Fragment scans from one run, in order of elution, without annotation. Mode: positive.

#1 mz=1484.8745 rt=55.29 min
184.073 111, 474.162 170, 495.265 124
662.318 492, 663.317 217, 719.357 299
720.361 129, 763.378 1000, 764.381 444
765.384 77

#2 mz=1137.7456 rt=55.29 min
327.077 35, 383.140 154, 384.143 35
439.203 548, 440.206 149, 495.266 1000
496.268 320, 497.271 35, 551.328 125
552.332 48

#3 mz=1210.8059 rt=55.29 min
439.203 349, 479.234 244, 495.266 708
496.269 216, 535.297 351, 591.360 218
647.422 1000, 648.425 471, 1095.723 287
1096.725 230

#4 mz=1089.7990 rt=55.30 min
327.077 28, 383.140 141, 439.203 508
440.206 96, 495.265 1000, 496.269 224
497.272 35, 551.328 140, 552.331 36
647.422 35

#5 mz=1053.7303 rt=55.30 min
147.117 35, 149.023 1000, 150.027 78
167.034 73, 383.140 51, 439.203 174
440.206 51, 495.265 298, 496.269 98
551.328 33

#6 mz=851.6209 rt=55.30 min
439.203 299, 495.266 1000, 496.269 301
530.225 134, 551.329 334, 552.332 129
685.435 774, 686.439 463, 791.410 488
792.413 331

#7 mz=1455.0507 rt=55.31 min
130.159 1000, 131.163 70, 184.073 101
439.203 53, 495.265 114, 496.269 36
530.224 30, 551.329 32, 685.435 34
735.383 104

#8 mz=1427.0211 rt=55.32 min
102.128 1000, 103.131 69, 125.000 28
184.073 378, 185.077 36, 439.203 63
495.265 206, 496.269 46, 551.328 76

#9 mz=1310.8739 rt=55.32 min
184.073 135, 383.140 175, 439.203 512
440.206 127, 441.292 136, 495.266 1000
496.269 327, 551.328 182, 647.423 172
685.436 119

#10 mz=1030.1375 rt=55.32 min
439.203 292, 495.266 1000, 496.269 319
551.328 304, 647.422 973, 648.425 410
689.915 329, 690.415 386, 735.383 750
736.386 377

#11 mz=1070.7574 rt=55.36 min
149.023 22, 383.140 68, 439.203 340
440.206 95, 495.266 1000, 496.269 319
497.272 40, 551.328 227, 552.331 80
607.391 27

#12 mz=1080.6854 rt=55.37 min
439.203 355, 495.265 1000, 496.269 395
551.328 416, 552.331 165, 647.422 247
664.319 195, 689.914 214, 690.414 347
690.916 269

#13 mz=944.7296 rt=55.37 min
89.060 72, 113.060 54, 149.023 56
383.140 157, 439.203 537, 440.206 152
495.265 1000, 496.269 323, 497.272 51
551.328 116

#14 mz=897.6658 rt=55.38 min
175.133 113, 439.203 262, 495.266 1000
496.269 317, 530.225 110, 551.329 435
552.332 165, 607.391 107, 647.422 197
777.394 127

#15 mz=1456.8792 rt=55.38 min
130.159 1000, 131.163 129, 184.073 184
439.203 198, 495.265 564, 496.269 121
551.328 182, 735.383 298, 736.386 154
737.383 90

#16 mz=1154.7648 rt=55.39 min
184.073 41, 363.172 55, 383.140 95
439.203 405, 440.206 113, 495.266 1000
496.269 323, 497.272 44, 551.328 227
552.332 82

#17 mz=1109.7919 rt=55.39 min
89.060 65, 149.023 131, 383.140 133
439.203 480, 440.206 207, 495.266 1000
496.269 490, 497.272 125, 551.328 194
552.331 105

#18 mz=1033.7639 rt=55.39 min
383.140 160, 439.203 580, 440.206 206
495.265 1000, 496.269 449, 497.271 83
535.297 59, 551.328 105, 647.422 191
648.425 116

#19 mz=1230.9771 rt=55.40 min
252.268 188, 264.268 756, 265.272 133
266.284 258, 278.284 1000, 279.287 185
439.203 176, 495.266 367, 496.269 129
647.422 111

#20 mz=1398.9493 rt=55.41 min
184.073 546, 185.077 42, 383.140 66
439.203 333, 440.206 65, 495.266 1000
496.269 230, 551.328 321, 552.332 81
607.391 51

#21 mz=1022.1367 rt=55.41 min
147.117 159, 439.203 319, 495.266 1000
496.269 376, 551.328 315, 552.331 132
647.422 385, 648.427 158, 690.414 217
690.915 172

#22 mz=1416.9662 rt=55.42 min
184.073 68, 383.140 55, 439.203 264
440.206 75, 495.266 1000, 496.269 320
551.328 395, 552.331 161, 607.391 94
647.422 49

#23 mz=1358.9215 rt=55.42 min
184.073 242, 399.135 299, 439.203 396
455.198 771, 495.266 1000, 496.269 321
511.260 600, 551.328 245, 647.422 577
648.425 370

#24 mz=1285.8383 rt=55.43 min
184.073 93, 383.140 159, 399.135 138
439.203 526, 440.206 135, 455.198 263
495.266 1000, 496.269 297, 511.261 173
551.329 131

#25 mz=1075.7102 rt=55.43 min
383.140 130, 439.203 508, 440.206 183
495.266 1000, 496.269 459, 497.272 150
551.328 127, 552.332 79, 685.435 386
686.438 190

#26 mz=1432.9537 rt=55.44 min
184.073 1000, 439.203 143, 495.265 501
496.269 185, 535.297 137, 551.328 202
552.331 85, 591.359 122, 647.422 516
648.425 242

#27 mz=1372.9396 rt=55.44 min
383.140 55, 439.203 266, 440.206 87
495.266 1000, 496.269 345, 497.272 56
551.328 391, 552.331 153, 607.391 84
608.394 39

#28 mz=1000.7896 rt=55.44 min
89.060 59, 91.058 104, 285.009 57
299.061 55, 383.140 141, 439.203 528
440.206 145, 495.265 1000, 496.269 324
551.328 114

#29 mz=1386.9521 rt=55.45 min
383.140 75, 439.203 335, 440.206 103
495.265 1000, 496.268 349, 497.272 57
551.328 307, 552.331 123, 647.422 109
648.425 64

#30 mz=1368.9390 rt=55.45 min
95.086 62, 383.140 67, 439.203 326
440.206 82, 495.266 1000, 496.269 292
551.328 307, 552.331 102, 565.518 49
607.391 53

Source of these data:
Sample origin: Theonella swinhoei
MS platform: Q Exactive
Study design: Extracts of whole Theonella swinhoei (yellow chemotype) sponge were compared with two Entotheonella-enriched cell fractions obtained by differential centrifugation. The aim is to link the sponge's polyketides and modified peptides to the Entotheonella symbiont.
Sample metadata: strain: yellow chemotype
Data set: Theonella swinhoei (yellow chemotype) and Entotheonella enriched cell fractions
